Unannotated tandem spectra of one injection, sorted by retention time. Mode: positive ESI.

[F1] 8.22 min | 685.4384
685.4384 = 100

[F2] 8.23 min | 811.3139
380.2314 = 2; 493.3259 = 2; 496.3271 = 3; 513.0070 = 2; 554.3724 = 3; 583.3917 = 3; 583.8943 = 2; 641.4327 = 3; 670.4602 = 2; 685.4371 = 3; 699.9745 = 2; 729.0045 = 2; 786.5334 = 2; 811.3127 = 100

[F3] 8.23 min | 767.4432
102.0900 = 7; 685.4385 = 100; 686.4426 = 49; 687.4434 = 13

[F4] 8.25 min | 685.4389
685.4384 = 100

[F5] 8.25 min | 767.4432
102.0902 = 10; 685.4391 = 100; 686.4415 = 46; 687.4450 = 11

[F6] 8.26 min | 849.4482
104.9549 = 5; 685.4387 = 100; 686.4428 = 51; 687.4453 = 10; 811.3119 = 5; 811.5662 = 8; 811.8113 = 5

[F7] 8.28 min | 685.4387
685.4385 = 100

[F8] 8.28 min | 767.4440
102.0904 = 8; 685.4377 = 100; 686.4412 = 53; 687.4460 = 12

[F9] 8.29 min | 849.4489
685.4382 = 100; 686.4401 = 49; 687.4465 = 11; 811.3108 = 5; 811.5576 = 6

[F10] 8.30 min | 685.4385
685.4382 = 100

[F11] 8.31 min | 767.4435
102.0905 = 7; 685.4385 = 100; 686.4419 = 51; 687.4442 = 10

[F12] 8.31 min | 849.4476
186.9691 = 4; 685.4377 = 100; 686.4410 = 46; 687.4442 = 11; 811.3129 = 4; 811.5636 = 4

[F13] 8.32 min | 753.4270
88.0727 = 8; 685.4382 = 100; 686.4419 = 52; 687.4489 = 12

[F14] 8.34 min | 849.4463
186.9692 = 4; 685.4370 = 100; 686.4412 = 48; 687.4461 = 12

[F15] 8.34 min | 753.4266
88.0719 = 6; 685.4371 = 100; 686.4406 = 49; 687.4422 = 10

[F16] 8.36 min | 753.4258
88.0714 = 5; 685.4372 = 100; 686.4397 = 47; 687.4442 = 10

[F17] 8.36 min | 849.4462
186.9692 = 4; 685.4368 = 100; 686.4399 = 52; 687.4445 = 12

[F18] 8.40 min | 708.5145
383.1292 = 5; 439.1968 = 15; 440.1974 = 5; 495.2628 = 99; 496.2648 = 33; 551.3261 = 100; 552.3293 = 35; 553.3364 = 8; 607.3893 = 82; 608.3923 = 37; 609.3931 = 4; 663.4527 = 52; 664.4576 = 30; 665.4570 = 8

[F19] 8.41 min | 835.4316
685.4374 = 100; 686.4409 = 48; 687.4432 = 12

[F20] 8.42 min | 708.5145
186.9659 = 5; 383.1288 = 5; 439.1974 = 18; 440.1971 = 7; 495.2622 = 100; 496.2669 = 24; 551.3266 = 82; 552.3301 = 38; 553.3325 = 11; 607.3894 = 77; 608.3960 = 32; 609.3940 = 9; 663.4562 = 50; 664.4574 = 26

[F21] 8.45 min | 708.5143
439.1970 = 21; 440.2030 = 6; 495.2607 = 100; 496.2639 = 28; 551.3273 = 85; 552.3273 = 40; 553.3321 = 7; 607.3900 = 83; 608.3925 = 40; 609.3982 = 7; 663.4528 = 57; 664.4569 = 33; 665.4642 = 8

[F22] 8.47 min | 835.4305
685.4365 = 100; 686.4406 = 51; 687.4408 = 11; 811.5597 = 4; 811.8133 = 4

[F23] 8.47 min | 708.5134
439.1967 = 24; 495.2612 = 83; 496.2635 = 37; 497.2658 = 6; 551.3249 = 100; 552.3297 = 32; 553.3328 = 7; 607.3902 = 70; 608.3942 = 37; 609.3885 = 7; 663.4550 = 58; 664.4630 = 25; 665.4623 = 8

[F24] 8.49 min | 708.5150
186.9699 = 7; 439.2028 = 18; 440.1924 = 5; 495.2623 = 100; 496.2653 = 23; 497.2655 = 6; 551.3263 = 74; 552.3330 = 42; 553.3306 = 5; 607.3912 = 74; 608.3972 = 35; 609.3993 = 8; 663.4529 = 36; 664.4606 = 25

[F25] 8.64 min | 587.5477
104.9544 = 5; 176.0373 = 4; 186.9703 = 5; 196.9674 = 2; 318.9038 = 2; 519.2545 = 16; 520.2584 = 5; 565.9048 = 2; 585.5311 = 18; 587.5458 = 100

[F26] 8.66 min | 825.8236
686.4474 = 12; 811.0600 = 27; 811.3090 = 54; 811.5649 = 44; 811.8160 = 35; 812.0636 = 14; 812.3087 = 9; 822.0728 = 12; 822.3228 = 14; 822.5699 = 31; 822.8136 = 15; 823.0738 = 10; 823.3308 = 8; 825.8212 = 100

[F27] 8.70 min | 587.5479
90.9357 = 3; 104.9546 = 6; 172.9516 = 2; 176.0389 = 2; 186.9684 = 5; 361.9282 = 2; 519.2567 = 15; 520.2632 = 5; 529.8702 = 2; 565.9185 = 3; 585.4405 = 2; 585.5325 = 16; 587.5475 = 100

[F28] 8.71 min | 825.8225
551.3723 = 6; 559.5150 = 5; 686.4380 = 9; 811.0619 = 24; 811.3105 = 31; 811.5647 = 26; 811.8106 = 18; 812.0631 = 10; 822.0730 = 8; 822.3168 = 20; 822.5725 = 25; 822.8254 = 12; 823.0750 = 6; 825.8239 = 100

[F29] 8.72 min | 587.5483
104.9549 = 3; 166.9816 = 2; 175.0061 = 2; 176.0430 = 2; 186.9704 = 4; 318.9115 = 3; 498.2756 = 2; 519.2585 = 15; 520.2629 = 4; 585.2929 = 2; 585.5347 = 15; 587.5461 = 100

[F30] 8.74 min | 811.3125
473.9754 = 2; 493.3265 = 3; 513.0090 = 2; 525.3476 = 3; 525.8485 = 3; 532.0206 = 3; 551.7046 = 2; 554.3683 = 2; 612.4164 = 2; 641.4356 = 2; 670.4635 = 3; 699.4790 = 2; 728.5078 = 2; 811.3129 = 100

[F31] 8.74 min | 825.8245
551.7051 = 7; 612.4078 = 7; 641.4333 = 6; 686.4413 = 9; 811.0610 = 28; 811.3127 = 33; 811.5593 = 41; 811.8133 = 21; 812.0656 = 20; 822.0625 = 8; 822.3171 = 17; 822.5743 = 26; 822.8212 = 18; 825.8236 = 100

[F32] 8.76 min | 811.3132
380.2350 = 3; 415.9355 = 3; 435.2734 = 3; 438.2787 = 3; 473.9783 = 2; 496.3210 = 3; 532.0209 = 2; 551.3658 = 3; 612.4161 = 3; 641.4329 = 2; 670.4568 = 4; 699.4776 = 3; 786.5433 = 2; 811.3136 = 100

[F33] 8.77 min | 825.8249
670.4564 = 9; 811.0599 = 26; 811.3131 = 36; 811.5587 = 45; 811.8142 = 36; 812.0714 = 8; 812.3155 = 9; 822.0698 = 10; 822.3229 = 18; 822.5693 = 21; 822.8207 = 16; 823.0774 = 10; 823.3189 = 6; 825.8263 = 100

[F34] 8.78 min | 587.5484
104.9543 = 8; 156.9607 = 2; 176.0454 = 3; 196.9680 = 4; 254.9596 = 2; 519.2616 = 13; 520.2639 = 5; 521.2623 = 3; 547.9099 = 2; 585.3120 = 2; 585.5309 = 19; 587.5485 = 100

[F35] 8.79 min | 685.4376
685.4370 = 100

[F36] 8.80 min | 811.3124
186.0996 = 2; 215.1227 = 3; 435.2779 = 2; 473.9793 = 4; 474.3094 = 2; 493.3214 = 2; 513.0059 = 2; 525.3473 = 3; 554.3702 = 4; 612.4128 = 4; 641.4318 = 2; 699.4836 = 3; 699.9791 = 3; 811.3119 = 100

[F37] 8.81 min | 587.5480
104.9562 = 6; 156.9579 = 2; 166.9845 = 3; 172.9553 = 2; 186.9720 = 5; 519.2587 = 15; 520.2599 = 4; 585.5291 = 24; 587.5479 = 100

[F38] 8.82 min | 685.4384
685.4378 = 100

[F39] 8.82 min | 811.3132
409.2579 = 2; 435.2811 = 4; 473.9700 = 3; 493.3210 = 3; 496.3200 = 3; 554.3658 = 3; 583.8917 = 3; 590.3993 = 3; 612.4183 = 3; 612.9171 = 3; 641.4278 = 2; 670.4566 = 3; 699.4803 = 3; 811.3126 = 100

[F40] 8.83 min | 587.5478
104.9559 = 5; 160.9878 = 2; 172.9566 = 2; 318.9028 = 4; 437.1859 = 3; 519.2570 = 18; 520.2538 = 5; 547.8945 = 3; 585.4470 = 2; 585.5314 = 18; 587.5477 = 100

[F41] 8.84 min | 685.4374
685.4373 = 100

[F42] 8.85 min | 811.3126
409.2560 = 2; 435.2813 = 3; 455.2953 = 2; 473.9704 = 4; 493.3287 = 3; 496.3278 = 4; 525.3456 = 3; 532.0239 = 3; 583.3847 = 3; 612.9138 = 3; 641.4344 = 4; 670.4585 = 2; 699.4799 = 2; 811.3125 = 100

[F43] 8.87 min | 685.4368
685.4359 = 100

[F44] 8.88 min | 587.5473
104.9545 = 4; 132.9548 = 2; 176.0392 = 4; 186.9683 = 2; 437.1829 = 2; 519.2562 = 15; 520.2616 = 6; 561.9127 = 2; 584.5142 = 2; 585.4482 = 2; 585.5287 = 16; 587.5461 = 100

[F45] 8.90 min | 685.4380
685.4371 = 100

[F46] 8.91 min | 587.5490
166.9806 = 3; 176.0396 = 2; 186.9693 = 3; 196.9660 = 3; 268.9796 = 2; 519.2576 = 18; 520.2630 = 7; 585.4467 = 4; 585.5314 = 15; 587.5482 = 100

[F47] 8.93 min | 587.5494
104.9550 = 5; 172.9568 = 2; 175.0064 = 2; 176.0390 = 3; 186.9714 = 3; 196.9703 = 2; 204.9660 = 2; 209.9236 = 3; 310.2980 = 2; 318.9063 = 2; 519.2577 = 11; 520.2637 = 8; 585.5313 = 13; 587.5478 = 100

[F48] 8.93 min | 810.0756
409.2633 = 52; 454.9560 = 54; 473.9788 = 100; 474.3073 = 48; 512.6728 = 46; 525.3479 = 60; 525.8503 = 62; 551.7008 = 56; 554.3606 = 56; 554.8712 = 52; 641.4337 = 55; 670.4648 = 51; 670.9573 = 51; 758.0180 = 46

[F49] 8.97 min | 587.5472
104.9544 = 4; 172.9526 = 2; 176.0378 = 2; 186.9699 = 2; 217.0559 = 1; 519.2590 = 16; 520.2575 = 5; 584.5267 = 3; 585.4645 = 3; 585.5294 = 12; 587.5472 = 100

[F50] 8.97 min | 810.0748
396.9184 = 67; 409.2562 = 100; 415.9302 = 84; 435.2797 = 94; 493.3282 = 70; 493.9976 = 67; 496.3254 = 82; 532.3563 = 87; 554.3740 = 75; 583.3871 = 88; 612.4164 = 72; 641.4318 = 91; 699.4794 = 68; 786.5417 = 72

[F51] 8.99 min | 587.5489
104.9546 = 2; 172.9509 = 2; 186.9709 = 7; 254.9701 = 2; 276.8936 = 2; 339.1451 = 2; 355.9179 = 2; 519.2606 = 18; 520.2588 = 8; 521.2664 = 2; 565.9053 = 3; 584.5195 = 3; 585.5340 = 11; 587.5488 = 100

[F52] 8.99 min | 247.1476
83.0193 = 5; 107.0227 = 14; 124.0528 = 100; 125.0546 = 5; 148.0563 = 16; 165.0862 = 7

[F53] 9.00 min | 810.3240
409.2537 = 55; 415.9328 = 69; 435.2807 = 58; 454.9604 = 100; 473.9773 = 50; 474.3102 = 71; 496.3306 = 51; 512.6758 = 61; 513.0087 = 50; 554.3675 = 55; 612.4214 = 51; 670.4525 = 72; 699.4781 = 59; 699.9801 = 60

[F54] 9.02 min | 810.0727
409.2571 = 64; 438.2822 = 48; 438.7889 = 56; 473.9747 = 100; 493.3180 = 65; 493.6540 = 50; 496.3264 = 56; 512.6841 = 56; 513.0060 = 93; 612.4128 = 54; 612.9182 = 49; 641.4348 = 77; 699.4756 = 61; 728.5037 = 50

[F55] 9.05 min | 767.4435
102.0908 = 11; 104.9542 = 4; 186.9705 = 8; 519.2606 = 8; 685.4382 = 100; 686.4401 = 51; 687.4456 = 9

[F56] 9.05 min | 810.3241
435.2806 = 68; 467.3042 = 75; 473.9763 = 74; 493.6561 = 95; 512.6656 = 100; 571.0494 = 78; 612.4138 = 98; 641.9304 = 82; 670.9570 = 68; 728.4964 = 79; 729.0005 = 73; 757.5309 = 73; 796.5513 = 73; 807.8050 = 70

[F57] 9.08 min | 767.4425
102.0900 = 10; 186.9703 = 8; 268.9828 = 4; 519.2576 = 10; 520.2623 = 4; 685.4382 = 100; 686.4398 = 55; 687.4376 = 10; 765.4267 = 4

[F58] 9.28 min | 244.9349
80.9059 = 20; 82.9039 = 5; 83.0188 = 6; 104.9543 = 7; 107.0234 = 10; 124.0531 = 100; 148.0573 = 22; 165.0846 = 8; 184.8643 = 5

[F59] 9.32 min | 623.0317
104.9558 = 15; 172.9521 = 14; 186.9703 = 23; 214.9459 = 24; 228.9632 = 100; 254.9640 = 20; 268.9827 = 16; 331.9419 = 10; 393.9635 = 11; 475.9894 = 14; 477.9838 = 16; 540.0017 = 41; 558.0142 = 13; 623.0317 = 34

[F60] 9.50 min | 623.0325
228.9621 = 9; 289.9289 = 8; 331.9407 = 15; 351.9478 = 9; 393.9613 = 25; 413.9680 = 12; 415.9648 = 14; 455.9819 = 19; 475.9887 = 24; 477.9839 = 39; 540.0024 = 99; 541.0105 = 9; 558.0147 = 34; 623.0313 = 100

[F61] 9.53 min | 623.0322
289.9269 = 6; 331.9409 = 14; 351.9478 = 9; 393.9620 = 24; 413.9697 = 14; 415.9641 = 14; 455.9812 = 20; 457.9762 = 7; 475.9885 = 23; 477.9852 = 39; 540.0032 = 100; 541.0051 = 9; 558.0172 = 29; 623.0311 = 86

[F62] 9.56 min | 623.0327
289.9287 = 9; 331.9417 = 12; 351.9488 = 8; 393.9619 = 21; 413.9697 = 16; 415.9650 = 15; 455.9819 = 20; 457.9775 = 7; 475.9887 = 22; 477.9852 = 38; 540.0037 = 100; 541.0051 = 9; 558.0143 = 30; 623.0314 = 84

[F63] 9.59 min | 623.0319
289.9273 = 8; 331.9415 = 11; 351.9487 = 9; 393.9619 = 22; 413.9695 = 12; 415.9629 = 13; 455.9807 = 22; 457.9771 = 6; 475.9897 = 22; 477.9836 = 41; 540.0027 = 100; 541.0044 = 9; 558.0151 = 34; 623.0312 = 86

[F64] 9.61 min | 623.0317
289.9287 = 7; 331.9407 = 15; 351.9510 = 7; 393.9620 = 24; 413.9683 = 14; 415.9653 = 12; 455.9830 = 17; 457.9777 = 6; 475.9891 = 23; 477.9845 = 37; 540.0035 = 100; 541.0071 = 8; 558.0145 = 32; 623.0316 = 86

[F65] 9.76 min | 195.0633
70.9135 = 20; 72.8935 = 41; 90.9083 = 12; 110.0350 = 12; 111.9486 = 10; 114.9126 = 13; 123.0088 = 9; 132.9258 = 100; 138.0347 = 41; 142.9230 = 26; 150.9392 = 84; 155.9444 = 9; 168.9515 = 12; 195.0639 = 10

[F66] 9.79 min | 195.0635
70.9138 = 20; 72.8935 = 39; 90.9080 = 13; 110.0353 = 17; 111.9483 = 10; 114.9126 = 10; 123.0087 = 13; 132.9260 = 100; 138.0345 = 55; 142.9229 = 26; 150.9392 = 83; 155.9446 = 11; 168.9515 = 10; 195.0630 = 10

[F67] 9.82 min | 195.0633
70.9138 = 19; 72.8935 = 41; 90.9081 = 15; 110.0349 = 20; 111.9483 = 10; 114.9130 = 14; 123.0090 = 12; 132.9257 = 100; 138.0346 = 61; 142.9229 = 25; 150.9390 = 91; 155.9449 = 11; 173.9575 = 8; 195.0628 = 15

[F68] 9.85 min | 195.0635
70.9138 = 24; 72.8934 = 43; 90.9074 = 12; 110.0352 = 24; 111.9492 = 11; 114.9118 = 12; 123.0083 = 14; 132.9256 = 99; 138.0342 = 87; 142.9232 = 29; 150.9393 = 100; 155.9456 = 13; 168.9509 = 11; 195.0636 = 24

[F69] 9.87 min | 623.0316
289.9275 = 9; 331.9413 = 16; 351.9496 = 11; 393.9619 = 29; 413.9687 = 15; 415.9644 = 15; 455.9815 = 24; 457.9775 = 8; 475.9893 = 26; 477.9851 = 41; 540.0032 = 100; 541.0068 = 8; 558.0144 = 33; 623.0316 = 87

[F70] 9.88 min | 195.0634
70.9138 = 11; 72.8934 = 30; 90.9076 = 12; 110.0353 = 21; 111.9481 = 9; 114.9128 = 12; 123.0086 = 18; 132.9258 = 100; 138.0348 = 97; 142.9221 = 26; 150.9394 = 86; 155.9448 = 13; 168.9521 = 10; 195.0639 = 24

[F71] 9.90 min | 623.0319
289.9275 = 7; 331.9414 = 14; 351.9485 = 9; 393.9621 = 25; 413.9690 = 16; 415.9646 = 14; 455.9814 = 21; 457.9780 = 6; 475.9885 = 23; 477.9847 = 41; 540.0031 = 100; 541.0063 = 11; 558.0149 = 34; 623.0316 = 95

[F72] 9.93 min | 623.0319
289.9282 = 7; 331.9413 = 15; 351.9502 = 9; 393.9619 = 23; 413.9694 = 16; 415.9648 = 14; 455.9820 = 21; 457.9783 = 7; 475.9889 = 24; 477.9843 = 38; 540.0028 = 100; 541.0046 = 10; 558.0147 = 35; 623.0323 = 92

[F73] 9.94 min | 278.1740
91.0149 = 35; 98.9369 = 100; 116.9506 = 39; 117.0340 = 39; 129.0372 = 25; 150.9396 = 29; 155.0557 = 31; 178.0507 = 27; 179.0585 = 33; 191.0609 = 78; 193.0745 = 25; 205.0774 = 44; 218.0871 = 56; 233.1111 = 64

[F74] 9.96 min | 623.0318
289.9276 = 8; 331.9406 = 12; 351.9494 = 9; 393.9611 = 25; 413.9691 = 14; 415.9645 = 15; 455.9817 = 20; 457.9765 = 6; 475.9878 = 22; 477.9844 = 39; 540.0035 = 100; 541.0055 = 8; 558.0148 = 33; 623.0312 = 94

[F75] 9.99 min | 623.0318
289.9278 = 7; 331.9409 = 13; 351.9480 = 9; 393.9618 = 23; 413.9688 = 15; 415.9643 = 14; 455.9814 = 21; 457.9773 = 6; 475.9875 = 21; 477.9834 = 35; 540.0027 = 100; 541.0073 = 11; 558.0143 = 30; 623.0308 = 97

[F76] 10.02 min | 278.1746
91.0150 = 28; 98.9374 = 100; 105.0334 = 31; 116.9505 = 39; 117.0351 = 32; 132.9268 = 24; 150.9391 = 18; 155.0567 = 31; 178.0522 = 27; 179.0623 = 26; 191.0607 = 66; 205.0769 = 46; 218.0876 = 50; 233.1114 = 45

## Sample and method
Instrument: impact HD
Sample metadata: run type: pooled QC
Dataset: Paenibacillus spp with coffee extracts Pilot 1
